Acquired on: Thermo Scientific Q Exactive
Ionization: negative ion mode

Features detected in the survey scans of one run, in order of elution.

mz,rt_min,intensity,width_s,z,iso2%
199.025,2.34,6.1e5,2,-,-
275.202,2.34,5.7e5,5,-,-
281.432,2.34,5.4e5,2,-,-
523.400,2.34,5.3e5,3,-,-
443.192,2.34,5.2e5,2,-,-
277.182,2.34,5.0e5,5,-,-
351.221,2.34,1.5e6,6,-,-
919.562,2.34,9.9e5,4,1,-
279.388,2.34,7.1e5,2,-,-
287.222,2.34,6.7e5,7,-,-
255.632,2.34,6.2e5,5,-,-
892.534,2.34,5.9e5,3,-,-
281.405,2.34,5.3e5,1,-,-
242.076,2.34,4.4e5,3,-,-
268.237,2.34,4.1e5,3,-,-
417.177,2.34,3.7e5,5,-,-
409.296,2.35,1.6e6,6,1,-
439.307,2.35,1.0e6,9,-,-
341.306,2.35,9.4e5,4,-,-
423.275,2.35,6.3e5,8,-,-
355.322,2.35,5.6e5,4,-,-
166.051,2.35,4.4e5,7,-,-
369.265,2.35,1.4e6,11,-,-
227.056,2.35,1.4e6,4,-,-
413.328,2.35,1.2e6,5,-,-
201.150,2.35,1.2e6,5,-,-
483.369,2.35,7.3e5,11,-,-
328.163,2.35,7.1e5,8,-,-
453.395,2.35,7.0e5,5,-,-
437.291,2.35,6.9e5,4,-,-
287.186,2.35,6.8e5,6,-,-
317.250,2.35,6.0e5,5,-,-
369.119,2.35,5.3e5,6,-,-
201.041,2.35,5.2e5,3,-,-
249.150,2.35,4.7e5,4,-,-
581.515,2.35,4.5e5,1,-,-
365.234,2.35,4.4e5,6,-,-
553.484,2.35,3.7e5,3,-,-
309.244,2.35,3.3e5,3,-,-
425.291,2.36,1.2e6,11,1,-
441.358,2.36,7.9e5,4,-,-
395.281,2.36,6.9e5,8,-,-
299.222,2.36,6.7e5,5,-,-
122.033,2.36,4.3e5,8,-,-
225.186,2.36,4.3e5,3,-,-
303.145,2.36,3.8e5,6,-,-
337.239,2.36,1.2e6,5,-,-
891.530,2.36,7.7e5,4,-,-
317.212,2.36,5.3e5,7,-,-
211.098,2.36,5.2e5,6,-,-
389.159,2.36,4.4e5,2,-,-
355.103,2.36,3.8e5,1,-,-
451.307,2.36,3.4e5,3,-,-
446.276,2.36,3.3e5,2,-,-
300.117,2.36,3.0e5,3,-,-
381.265,2.37,1.1e6,9,-,-
259.155,2.37,7.3e5,5,-,-
293.139,2.37,6.3e5,5,-,-
183.066,2.37,5.3e5,5,-,-
165.056,2.37,4.0e5,8,-,-
371.281,2.37,1.7e6,6,1,-
231.087,2.37,1.5e6,9,-,-
253.123,2.37,6.6e5,5,-,-
341.170,2.37,6.6e5,6,-,-
223.171,2.37,6.2e5,5,-,-
258.153,2.37,4.5e5,3,-,-
273.207,2.37,4.0e5,7,-,-
211.061,2.38,1.5e6,6,-,-
354.273,2.38,6.0e5,6,-,-
521.385,2.38,5.5e5,7,-,-
265.108,2.38,3.8e5,5,-,-
242.122,2.38,5.3e5,4,-,-
179.012,2.38,5.3e5,7,-,-
296.231,2.38,3.6e5,4,-,-
370.268,2.38,3.5e5,5,-,-
157.087,2.38,3.3e5,6,-,-
245.140,2.39,6.7e5,10,-,-
279.087,2.39,6.0e5,4,-,-
417.213,2.39,3.5e5,3,-,-
425.364,2.40,6.5e5,5,-,-
426.295,2.40,3.0e5,2,-,-
293.212,2.40,5.3e5,6,-,-
461.364,2.40,5.0e5,6,-,-
409.260,2.40,4.3e5,10,-,-
327.155,2.40,3.4e5,3,-,-
359.223,2.40,3.1e5,4,-,-
539.432,2.40,2.7e5,3,-,-
223.098,2.40,2.7e5,3,-,-
324.227,2.40,2.7e5,4,-,-
411.348,2.41,1.4e6,7,-,-
319.228,2.41,1.1e6,10,-,-
313.275,2.41,1.1e6,5,-,-
221.082,2.41,6.9e5,6,-,-
309.207,2.41,5.4e5,6,-,-
197.155,2.41,5.1e5,6,-,-
155.035,2.41,3.6e5,3,-,-
245.103,2.41,7.6e5,9,-,-
387.098,2.41,3.5e5,3,-,-
225.062,2.42,6.4e5,9,-,-
151.076,2.42,3.4e5,3,-,-
233.155,2.43,1.3e6,7,-,-
166.040,2.43,8.2e5,6,-,-
267.197,2.43,5.7e5,5,-,-
412.352,2.43,4.5e5,5,-,-
225.113,2.43,3.1e5,2,-,-
443.338,2.43,2.8e5,3,-,-
230.148,2.43,1.3e6,4,-,-
149.010,2.43,9.8e5,7,-,-
244.101,2.43,5.2e5,5,-,-
127.077,2.43,2.9e5,3,-,-
257.176,2.44,1.3e6,6,-,-
167.038,2.44,6.4e5,6,-,-
279.124,2.44,3.5e5,3,-,-
351.182,2.44,2.7e5,2,-,-
295.228,2.44,1.5e6,9,-,-
295.192,2.44,1.1e6,7,-,-
923.505,2.44,9.8e5,6,-,-
166.044,2.44,3.7e5,4,-,-
352.125,2.44,3.4e5,3,-,-
439.235,2.44,3.1e5,1,-,-
265.181,2.45,4.0e5,4,-,-
303.182,2.45,3.5e5,3,-,-
343.169,2.45,4.9e5,3,-,-
511.400,2.45,4.4e5,3,-,-
337.202,2.45,3.2e5,2,-,-
281.213,2.45,2.9e5,3,-,-
137.024,2.45,2.6e5,2,-,-
399.311,2.46,1.5e6,7,1,-
231.124,2.46,1.1e6,4,-,-
91.022,2.46,8.6e5,6,-,-
417.603,2.46,5.8e5,2,-,-
411.203,2.46,4.9e5,9,-,-
239.166,2.46,4.3e5,7,-,-
213.041,2.46,3.8e5,6,-,-
177.040,2.46,3.5e5,2,-,-
371.317,2.46,3.4e5,2,-,-
315.075,2.46,1.1e6,6,-,-
497.385,2.46,8.0e5,6,-,-
297.048,2.46,6.3e5,6,-,-
456.341,2.46,6.1e5,4,-,-
260.122,2.46,4.0e5,2,-,-
443.247,2.46,3.8e5,6,-,-
340.221,2.46,3.1e5,3,-,-
314.078,2.47,1.7e6,5,-,-
138.020,2.47,1.7e6,4,-,-
244.164,2.47,8.1e5,4,-,-
285.244,2.47,7.3e5,5,-,-
208.062,2.47,5.5e5,3,-,-
402.020,2.47,4.1e5,2,-,-
253.181,2.47,1.4e6,7,-,-
497.349,2.47,5.9e5,6,-,-
242.177,2.47,5.3e5,3,-,-
194.906,2.47,4.8e5,3,-,-
453.359,2.47,3.5e5,7,-,-
221.155,2.48,7.4e5,5,-,-
511.328,2.48,6.3e5,5,-,-
637.542,2.48,5.7e5,2,-,-
157.051,2.48,4.5e5,7,-,-
386.264,2.48,4.1e5,2,-,-
613.506,2.48,1.5e6,3,1,-
339.218,2.48,1.3e6,14,-,-
209.155,2.48,1.1e6,5,-,-
312.226,2.48,1.0e6,8,-,-
483.333,2.48,9.3e5,10,-,-
511.364,2.48,5.9e5,6,-,-
191.071,2.48,4.7e5,5,-,-
225.077,2.48,4.6e5,7,-,-
215.129,2.48,3.6e5,6,-,-
441.287,2.49,1.5e6,8,-,-
479.374,2.49,1.2e6,6,-,-
353.233,2.49,1.0e6,13,-,-
457.227,2.49,7.2e5,4,-,-
529.447,2.49,6.0e5,2,-,-
153.092,2.49,5.7e5,7,-,-
213.113,2.49,4.7e5,7,-,-
330.237,2.49,4.5e5,4,-,-
639.557,2.49,3.9e5,2,-,-
155.108,2.49,3.8e5,4,-,-
328.222,2.49,3.8e5,6,-,-
254.148,2.49,7.9e5,5,-,-
525.343,2.49,7.5e5,4,-,-
513.343,2.49,6.8e5,7,-,-
446.356,2.50,1.6e6,8,-,-
417.061,2.50,1.3e6,2,-,-
483.296,2.50,9.9e5,7,-,-
585.474,2.50,9.5e5,5,-,-
501.416,2.50,7.5e5,2,-,-
527.323,2.50,5.7e5,7,-,-
389.056,2.50,1.3e6,2,-,-
471.332,2.50,8.1e5,6,-,-
525.379,2.50,5.0e5,6,-,-
513.233,2.50,4.9e5,2,-,-
316.148,2.50,3.7e5,5,-,-
246.992,2.51,1.6e6,8,-,-
469.317,2.51,9.9e5,10,-,-
133.992,2.51,9.8e5,11,-,-
370.305,2.51,8.8e5,6,-,-
159.103,2.51,7.6e5,4,-,-
457.317,2.51,7.5e5,7,-,-
323.114,2.51,6.2e5,3,-,-
